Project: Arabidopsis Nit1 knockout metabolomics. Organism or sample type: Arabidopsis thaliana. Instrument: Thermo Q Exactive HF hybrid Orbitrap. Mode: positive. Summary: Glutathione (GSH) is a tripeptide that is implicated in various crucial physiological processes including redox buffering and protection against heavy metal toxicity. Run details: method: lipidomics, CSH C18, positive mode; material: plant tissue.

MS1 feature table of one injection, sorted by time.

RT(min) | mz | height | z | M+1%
3.47 | 259.191 | 6.1e5 | - | -
3.47 | 724.492 | 5.9e5 | - | -
3.47 | 787.497 | 5.4e5 | 1 | 40
3.47 | 228.105 | 4.3e5 | - | -
3.47 | 815.527 | 3.8e5 | - | -
3.47 | 456.369 | 3.5e5 | - | -
3.48 | 771.537 | 1.2e6 | - | -
3.48 | 458.421 | 1.1e6 | - | -
3.48 | 614.494 | 7.2e5 | 1 | 47
3.48 | 424.794 | 5.8e5 | 2 | 60
3.48 | 242.121 | 5.7e5 | - | -
3.49 | 798.565 | 2.3e6 | 1 | 52
3.49 | 160.023 | 5.7e5 | - | -
3.49 | 855.504 | 2.9e6 | - | -
3.49 | 782.542 | 1.7e6 | - | -
3.49 | 712.493 | 1.4e6 | 1 | 55
3.49 | 762.517 | 1.0e6 | 1 | 68
3.49 | 884.557 | 9.6e5 | 1 | 57
3.49 | 214.127 | 8.0e5 | - | -
3.49 | 214.134 | 5.1e5 | - | -
3.49 | 730.502 | 4.6e5 | - | -
3.49 | 836.589 | 4.2e5 | 1 | 47
3.49 | 214.378 | 4.1e5 | - | -
3.50 | 861.481 | 3.6e6 | 1 | 50
3.50 | 754.503 | 1.3e6 | 1 | 38
3.50 | 848.581 | 1.2e6 | 1 | 55
3.50 | 822.566 | 8.9e5 | 1 | 56
3.50 | 746.497 | 8.5e5 | - | -
3.50 | 377.284 | 8.0e5 | 1 | 30
3.50 | 814.560 | 7.9e5 | 1 | 54
3.50 | 584.421 | 7.0e5 | - | -
3.50 | 461.400 | 5.5e5 | - | -
3.50 | 816.538 | 5.4e5 | 1 | 57
3.50 | 181.122 | 5.4e5 | - | -
3.50 | 447.327 | 5.2e5 | - | -
3.50 | 613.483 | 4.8e5 | - | -
3.50 | 746.534 | 4.3e5 | - | -
3.50 | 403.771 | 4.3e5 | - | -
3.50 | 780.521 | 3.6e5 | - | -
3.50 | 419.353 | 3.3e5 | - | -
3.51 | 593.457 | 3.8e6 | 1 | 45
3.51 | 774.566 | 2.1e6 | 1 | 57
3.51 | 765.472 | 2.0e6 | 1 | 55
3.51 | 298.311 | 1.4e6 | 1 | 21
3.51 | 806.535 | 1.1e6 | 1 | 45
3.51 | 794.535 | 1.1e6 | 1 | 34
3.51 | 383.331 | 9.5e5 | - | -
3.51 | 688.501 | 5.7e5 | 1 | 35
3.51 | 877.488 | 4.6e5 | 1 | 46
3.51 | 527.404 | 3.8e5 | 2 | 46
3.51 | 417.316 | 3.5e5 | - | -
3.52 | 764.533 | 3.3e6 | 1 | 52
3.52 | 557.421 | 3.0e6 | 1 | 40
3.52 | 783.567 | 2.6e6 | 1 | 48
3.52 | 335.259 | 2.2e6 | 1 | 24
3.52 | 306.279 | 1.7e6 | 1 | 16
3.52 | 720.498 | 1.5e6 | 1 | 42
3.52 | 427.782 | 5.5e5 | - | -
3.52 | 307.227 | 5.3e5 | - | -
3.52 | 247.167 | 4.6e5 | - | -
3.52 | 441.335 | 3.3e5 | - | -
3.52 | 337.274 | 2.4e6 | 1 | 25
3.52 | 304.264 | 2.3e6 | 1 | 16
3.52 | 832.571 | 2.2e6 | 1 | 50
3.52 | 787.454 | 1.7e6 | 1 | 42
3.52 | 755.536 | 1.5e6 | 1 | 43
3.52 | 757.430 | 6.8e5 | - | -
3.52 | 437.306 | 3.7e5 | - | -
3.52 | 809.437 | 3.5e5 | - | -
3.53 | 312.327 | 8.8e5 | - | -
3.53 | 800.581 | 6.1e5 | 1 | 50
3.54 | 813.514 | 1.4e6 | 1 | 47
3.54 | 415.358 | 1.1e6 | 1 | 28
3.54 | 368.426 | 7.0e5 | 1 | 27
3.54 | 728.488 | 6.0e5 | - | -
3.55 | 301.141 | 2.5e6 | 1 | 19
3.55 | 413.267 | 2.2e6 | 1 | 24
3.55 | 758.498 | 5.0e5 | - | -
3.55 | 780.482 | 4.7e5 | 1 | 41
3.55 | 191.071 | 3.5e5 | - | -
3.55 | 884.602 | 1.0e6 | 1 | 43
3.55 | 770.534 | 9.5e5 | 1 | 45
3.55 | 187.629 | 9.0e5 | - | -
3.55 | 479.374 | 8.5e5 | 1 | 24
3.55 | 856.607 | 5.8e5 | 1 | 28
3.55 | 187.880 | 4.0e5 | - | -
3.56 | 187.624 | 1.3e6 | - | -
3.56 | 409.379 | 8.5e5 | - | -
3.56 | 187.874 | 5.9e5 | - | -
3.56 | 421.311 | 4.2e5 | - | -
3.57 | 772.549 | 1.2e6 | 1 | 35
3.57 | 947.514 | 1.2e6 | 1 | 63
3.57 | 747.504 | 8.1e5 | 1 | 52
3.57 | 882.586 | 3.8e5 | - | -
3.57 | 233.132 | 3.5e5 | - | -
3.57 | 231.642 | 3.3e6 | 2 | 16
3.57 | 335.259 | 3.1e6 | 1 | 23
3.57 | 954.616 | 3.0e6 | 1 | 57
3.57 | 307.227 | 2.4e6 | 1 | 19
3.57 | 231.649 | 2.1e6 | - | -
3.57 | 231.893 | 1.8e6 | - | -
3.57 | 567.442 | 1.7e6 | - | -
3.57 | 953.597 | 1.4e6 | - | -
3.57 | 231.900 | 1.1e6 | - | -
3.57 | 232.881 | 6.7e5 | 2 | 16
3.57 | 828.539 | 6.6e5 | 1 | 75
3.57 | 782.534 | 6.2e5 | 1 | 24
3.57 | 441.797 | 5.8e5 | - | -
3.57 | 729.494 | 4.6e5 | - | -
3.57 | 232.888 | 4.2e5 | - | -
3.57 | 850.597 | 3.5e5 | - | -
3.57 | 841.546 | 3.3e5 | - | -
3.58 | 788.545 | 7.8e5 | - | -
3.58 | 408.774 | 7.3e5 | 2 | 68
3.58 | 816.539 | 6.9e5 | 1 | 50
3.58 | 494.385 | 4.5e5 | - | -
3.58 | 970.613 | 4.4e5 | 1 | 26
3.58 | 762.515 | 4.4e5 | - | -
3.58 | 194.121 | 3.8e5 | - | -
3.59 | 364.358 | 1.6e6 | 1 | 28
3.59 | 188.055 | 5.3e5 | - | -
3.60 | 144.175 | 3.3e5 | - | -
3.60 | 214.033 | 3.2e5 | - | -
3.60 | 473.319 | 1.2e6 | 1 | 23
3.60 | 812.506 | 1.2e6 | - | -
3.61 | 214.078 | 1.5e6 | - | -
3.61 | 794.534 | 5.1e5 | - | -
3.62 | 592.458 | 1.1e6 | 1 | 33
3.62 | 395.368 | 1.1e6 | 1 | 28
3.62 | 187.058 | 5.7e5 | 1 | 13
3.63 | 597.414 | 2.4e6 | 1 | 40
3.63 | 842.556 | 1.4e6 | 1 | 36
3.63 | 811.456 | 1.1e6 | 1 | 35
3.63 | 567.421 | 9.8e5 | - | -
3.63 | 437.346 | 9.1e5 | - | -
3.63 | 694.503 | 9.1e5 | 1 | 41
3.63 | 816.540 | 9.0e5 | - | -
3.63 | 796.548 | 8.2e5 | 1 | 37
3.63 | 845.504 | 7.8e5 | 1 | 41
3.63 | 385.347 | 6.3e5 | 1 | 22
3.63 | 840.544 | 6.2e5 | 1 | 47
3.63 | 443.351 | 5.4e5 | - | -
3.63 | 756.555 | 5.0e5 | - | -
3.63 | 1171.838 | 5.0e5 | 1 | 85
3.63 | 812.545 | 4.4e5 | 1 | 53
3.63 | 463.379 | 4.1e5 | - | -
3.63 | 708.462 | 2.7e6 | 1 | 40
3.63 | 806.509 | 2.1e6 | 1 | 41
3.63 | 730.442 | 4.8e5 | 1 | 41
3.64 | 420.773 | 6.2e5 | 2 | 48
3.64 | 533.385 | 6.2e5 | 1 | 30
3.64 | 401.342 | 3.6e5 | - | -
3.65 | 583.437 | 5.4e5 | 1 | 39
3.65 | 783.445 | 3.5e5 | 1 | 50
3.65 | 301.141 | 3.1e6 | 1 | 17
3.65 | 413.267 | 2.1e6 | 1 | 27
3.65 | 680.511 | 1.1e6 | 1 | 49
3.65 | 790.553 | 9.1e5 | 1 | 31
3.65 | 955.593 | 6.8e5 | 1 | 60
3.65 | 685.466 | 4.3e5 | - | -
3.66 | 545.457 | 2.0e6 | 1 | 36
3.66 | 822.514 | 1.7e6 | 1 | 52
3.66 | 827.470 | 1.2e6 | 1 | 49
3.66 | 805.488 | 7.6e5 | - | -
3.66 | 804.541 | 6.5e5 | 1 | 39
3.66 | 849.453 | 4.2e5 | 1 | 37
3.66 | 209.081 | 3.4e5 | - | -
3.67 | 950.637 | 1.8e6 | 1 | 68
3.67 | 455.350 | 1.2e6 | 1 | 29
3.67 | 776.524 | 1.2e6 | 1 | 78
3.67 | 794.533 | 1.1e6 | 1 | 63
3.67 | 800.581 | 8.7e5 | 1 | 52
3.67 | 688.493 | 8.2e5 | 1 | 39
3.67 | 837.481 | 6.7e5 | 1 | 55
3.67 | 859.463 | 4.1e5 | 1 | 54
3.67 | 675.677 | 3.2e5 | - | -
3.68 | 832.526 | 2.6e6 | 1 | 50
3.68 | 360.324 | 1.5e6 | 1 | 21
3.68 | 788.543 | 7.8e5 | - | -
3.68 | 771.446 | 5.4e5 | 1 | 42
3.68 | 383.400 | 5.1e5 | 1 | 33
3.68 | 476.330 | 4.7e5 | 1 | 41
3.68 | 381.299 | 3.3e5 | - | -
3.69 | 410.779 | 3.5e6 | 2 | 52
3.69 | 571.437 | 1.3e6 | 1 | 39
3.69 | 848.530 | 1.1e6 | 1 | 37
3.69 | 874.558 | 8.6e5 | 1 | 57
3.69 | 200.074 | 6.5e5 | - | -
3.69 | 853.486 | 5.8e5 | 1 | 61
3.69 | 786.573 | 2.4e6 | 1 | 50
3.69 | 957.556 | 2.3e6 | 1 | 62
3.69 | 850.597 | 1.9e6 | 1 | 55
3.69 | 571.473 | 1.2e6 | 1 | 35
3.69 | 952.600 | 1.2e6 | 1 | 50
3.69 | 796.547 | 1.1e6 | 1 | 43
3.69 | 425.802 | 8.3e5 | 2 | 57
3.69 | 607.494 | 5.6e5 | 1 | 42
3.69 | 831.503 | 4.6e5 | - | -
3.69 | 800.544 | 4.1e5 | 1 | 36
3.69 | 769.546 | 3.5e5 | - | -
3.70 | 778.523 | 3.9e6 | 1 | 39
3.70 | 589.484 | 3.4e6 | 1 | 37
3.70 | 236.168 | 1.8e6 | - | -
3.70 | 798.566 | 1.4e6 | 1 | 48
3.70 | 805.461 | 1.2e6 | 1 | 32
3.70 | 714.508 | 1.1e6 | 1 | 48
3.70 | 784.550 | 9.7e5 | 1 | 49
3.70 | 763.454 | 8.3e5 | - | -
3.70 | 782.539 | 7.2e5 | 1 | 41
3.70 | 789.510 | 6.7e5 | 1 | 34
3.70 | 845.503 | 4.5e5 | - | -
3.70 | 806.556 | 4.0e5 | - | -
3.70 | 337.274 | 3.9e5 | - | -
3.70 | 814.603 | 3.7e5 | - | -
3.70 | 824.581 | 3.7e5 | 1 | 37
3.70 | 754.500 | 3.5e5 | - | -
3.71 | 758.499 | 2.1e6 | 1 | 49
3.71 | 787.499 | 1.4e6 | 1 | 28
3.71 | 569.458 | 1.4e6 | 1 | 38
3.71 | 366.264 | 8.7e5 | - | -
3.71 | 435.347 | 6.9e5 | - | -
3.71 | 741.471 | 4.9e5 | 1 | 32
3.72 | 702.215 | 1.8e6 | 1 | 63
3.72 | 214.102 | 1.2e6 | - | -
3.72 | 786.506 | 9.8e5 | - | -
3.72 | 793.488 | 7.5e5 | 1 | 47
3.72 | 214.074 | 6.5e5 | - | -
3.72 | 259.148 | 4.1e5 | - | -
3.72 | 214.109 | 3.5e5 | - | -
3.72 | 214.032 | 3.3e5 | - | -
3.72 | 324.217 | 4.0e6 | 1 | 20
3.72 | 163.133 | 1.8e6 | - | -
3.72 | 451.356 | 4.4e5 | - | -
3.73 | 940.601 | 3.2e6 | 1 | 60
3.73 | 885.478 | 9.8e5 | 1 | 51
3.73 | 474.431 | 8.4e5 | 1 | 36
3.73 | 130.065 | 5.7e5 | - | -
3.73 | 505.401 | 3.4e5 | - | -
3.73 | 545.457 | 3.3e5 | - | -
3.74 | 863.497 | 2.4e6 | 1 | 53
3.74 | 599.468 | 4.0e5 | - | -
3.74 | 730.503 | 1.4e6 | 1 | 44
3.74 | 403.300 | 1.0e6 | 1 | 43
3.74 | 187.062 | 7.9e5 | - | -
3.74 | 790.550 | 4.7e5 | - | -
3.74 | 129.102 | 3.5e5 | - | -
3.75 | 857.519 | 2.6e6 | - | -
3.75 | 879.501 | 2.1e6 | 1 | 43
3.75 | 533.415 | 5.9e5 | 1 | 36
3.75 | 459.363 | 3.7e5 | 1 | 41
3.75 | 137.854 | 3.5e5 | - | -
3.75 | 583.437 | 3.2e5 | - | -
3.76 | 726.508 | 1.4e6 | 1 | 43
3.76 | 567.421 | 7.6e5 | - | -
3.76 | 389.135 | 6.8e5 | - | -
3.76 | 684.430 | 5.3e5 | 1 | 57
3.76 | 646.445 | 4.7e5 | - | -
3.76 | 816.538 | 4.6e5 | - | -
3.76 | 389.755 | 3.2e5 | - | -
3.77 | 772.550 | 2.0e6 | 1 | 53
3.77 | 409.329 | 1.6e6 | 1 | 31
3.77 | 404.374 | 1.4e6 | 1 | 22
3.77 | 387.347 | 1.1e6 | 1 | 20
3.77 | 613.427 | 8.2e5 | 1 | 43
3.77 | 776.581 | 5.2e5 | 1 | 52
3.77 | 784.514 | 4.9e5 | 1 | 71
3.77 | 233.113 | 4.7e5 | - | -
3.77 | 337.274 | 3.3e6 | 1 | 21
3.77 | 306.280 | 2.2e6 | 1 | 21
3.77 | 722.513 | 1.1e6 | 1 | 38
3.77 | 785.584 | 1.0e6 | 1 | 49
3.77 | 757.551 | 9.1e5 | 1 | 52
3.77 | 431.352 | 6.2e5 | 1 | 32
3.77 | 832.608 | 4.7e5 | 1 | 45
3.77 | 595.473 | 4.1e5 | - | -
3.78 | 580.458 | 1.9e6 | 1 | 38
3.78 | 776.523 | 1.0e6 | 1 | 60
3.78 | 784.482 | 5.4e5 | 1 | 35
3.78 | 404.779 | 5.2e5 | 2 | 62
3.78 | 820.522 | 4.5e5 | - | -
3.78 | 214.148 | 3.6e5 | - | -
3.79 | 585.412 | 2.9e6 | 1 | 40
3.79 | 383.368 | 2.0e6 | 1 | 29
3.79 | 559.437 | 1.1e6 | 1 | 41
3.79 | 766.549 | 8.9e5 | 1 | 54
3.79 | 796.551 | 7.3e5 | 1 | 49
3.79 | 1147.835 | 4.5e5 | 1 | 62
3.79 | 408.773 | 4.1e5 | 2 | 50
3.80 | 214.102 | 1.3e6 | - | -
3.80 | 759.445 | 6.0e5 | 1 | 51
3.80 | 952.601 | 3.5e5 | 1 | 68
3.80 | 545.457 | 8.7e5 | 1 | 24
3.80 | 734.499 | 8.7e5 | 1 | 44
3.80 | 957.557 | 8.5e5 | 1 | 57
3.80 | 739.456 | 5.5e5 | - | -
3.80 | 724.490 | 3.2e5 | - | -
3.81 | 782.498 | 1.0e6 | 1 | 47
3.81 | 464.374 | 8.2e5 | 1 | 34
3.81 | 441.298 | 6.0e5 | 1 | 33
3.81 | 632.395 | 5.5e5 | 1 | 38
3.81 | 722.477 | 5.4e5 | 1 | 47
3.81 | 795.503 | 4.1e5 | - | -
3.82 | 760.514 | 1.1e6 | 1 | 40
3.82 | 571.473 | 6.9e5 | 1 | 48
3.83 | 214.106 | 5.1e5 | - | -
3.83 | 144.175 | 3.4e5 | - | -
3.83 | 188.127 | 1.3e6 | 2 | 11
3.83 | 949.529 | 9.1e5 | - | -
3.83 | 188.133 | 8.7e5 | - | -
3.83 | 884.556 | 7.8e5 | 1 | 60
3.83 | 813.513 | 7.3e5 | - | -
3.83 | 188.378 | 5.8e5 | - | -
3.83 | 233.385 | 4.2e5 | - | -
3.83 | 188.383 | 3.9e5 | - | -
3.83 | 804.539 | 3.4e5 | - | -
3.84 | 808.555 | 1.2e6 | 1 | 58
3.84 | 956.631 | 9.6e5 | - | -
3.84 | 1004.549 | 3.5e5 | - | -
3.85 | 159.031 | 7.7e5 | - | -
3.86 | 818.555 | 2.8e6 | 1 | 51
3.86 | 785.458 | 1.8e6 | - | -
3.86 | 420.773 | 5.2e5 | - | -
3.86 | 834.613 | 2.0e6 | 1 | 46
3.87 | 730.500 | 3.6e6 | - | -
3.87 | 233.190 | 3.5e6 | - | -
3.87 | 602.476 | 3.2e6 | - | -
3.87 | 309.242 | 2.3e6 | - | -
3.87 | 461.327 | 1.3e6 | - | -
3.87 | 146.364 | 3.7e6 | - | -
3.87 | 764.151 | 3.4e6 | 2 | 112
3.87 | 764.934 | 2.6e6 | - | -
3.87 | 305.211 | 2.6e6 | - | -
3.87 | 304.209 | 2.5e6 | - | -
3.87 | 333.242 | 2.3e6 | - | -
3.87 | 475.342 | 2.1e6 | - | -
3.87 | 515.374 | 1.9e6 | - | -
3.87 | 146.611 | 1.8e6 | - | -
3.87 | 469.280 | 1.7e6 | - | -
3.87 | 146.614 | 1.4e6 | - | -
3.87 | 131.086 | 8.4e5 | - | -
3.87 | 191.886 | 5.9e5 | - | -
3.87 | 191.882 | 5.6e5 | - | -
3.88 | 128.062 | 2.2e6 | - | -
3.88 | 353.269 | 1.8e6 | - | -
3.89 | 765.662 | 1.6e6 | - | -
3.89 | 215.179 | 9.0e5 | - | -
3.90 | 337.274 | 2.4e6 | - | -
3.90 | 765.150 | 1.8e6 | - | -
3.92 | 184.074 | 3.1e6 | - | -
3.94 | 238.908 | 3.3e6 | - | -
3.94 | 775.537 | 2.7e6 | 1 | 52
3.94 | 757.527 | 1.2e6 | - | -
3.94 | 153.372 | 5.6e5 | - | -
3.94 | 710.477 | 2.7e6 | - | -
3.94 | 153.368 | 1.2e6 | - | -
3.95 | 602.479 | 7.0e5 | - | -
3.96 | 982.646 | 2.0e6 | 1 | 60
3.97 | 411.786 | 3.4e6 | 2 | 40
3.97 | 216.096 | 1.1e6 | - | -
3.97 | 159.031 | 7.6e5 | - | -
3.97 | 752.532 | 2.2e6 | 1 | 39
3.97 | 208.631 | 1.7e6 | - | -
3.97 | 630.510 | 1.2e6 | - | -
3.97 | 208.637 | 1.1e6 | - | -
3.97 | 419.295 | 9.1e5 | - | -
3.97 | 208.882 | 8.0e5 | - | -
3.98 | 445.368 | 1.5e6 | - | -
3.98 | 419.316 | 1.1e6 | - | -
3.98 | 792.526 | 8.5e5 | - | -
3.98 | 427.357 | 7.2e5 | - | -
3.99 | 462.394 | 2.0e6 | 1 | 24
3.99 | 415.225 | 3.3e6 | - | -
3.99 | 830.593 | 2.9e6 | 1 | 49
3.99 | 190.381 | 2.9e6 | - | -
3.99 | 311.258 | 2.7e6 | 1 | 13
3.99 | 143.116 | 2.7e6 | - | -
3.99 | 465.261 | 2.2e6 | - | -
3.99 | 185.868 | 2.2e6 | - | -
3.99 | 143.120 | 1.9e6 | - | -
3.99 | 185.873 | 1.7e6 | - | -
3.99 | 489.262 | 1.3e6 | - | -
3.99 | 447.251 | 1.2e6 | - | -
3.99 | 190.626 | 1.1e6 | - | -
3.99 | 507.273 | 1.1e6 | - | -
3.99 | 844.607 | 9.9e5 | - | -
3.99 | 186.119 | 9.2e5 | - | -
3.99 | 760.129 | 8.9e5 | - | -
3.99 | 190.631 | 7.1e5 | - | -
3.99 | 571.223 | 6.9e5 | - | -
3.99 | 215.088 | 6.1e5 | - | -
3.99 | 186.124 | 6.1e5 | - | -
3.99 | 391.225 | 4.1e5 | - | -
4.00 | 787.524 | 2.1e6 | - | -
4.00 | 725.474 | 1.9e6 | - | -
4.00 | 774.564 | 1.0e6 | - | -
4.00 | 341.305 | 5.4e5 | - | -
4.00 | 588.542 | 4.1e5 | - | -
4.01 | 424.794 | 4.0e6 | 2 | 61
4.01 | 786.809 | 5.8e5 | - | -
4.02 | 366.373 | 3.4e6 | - | -
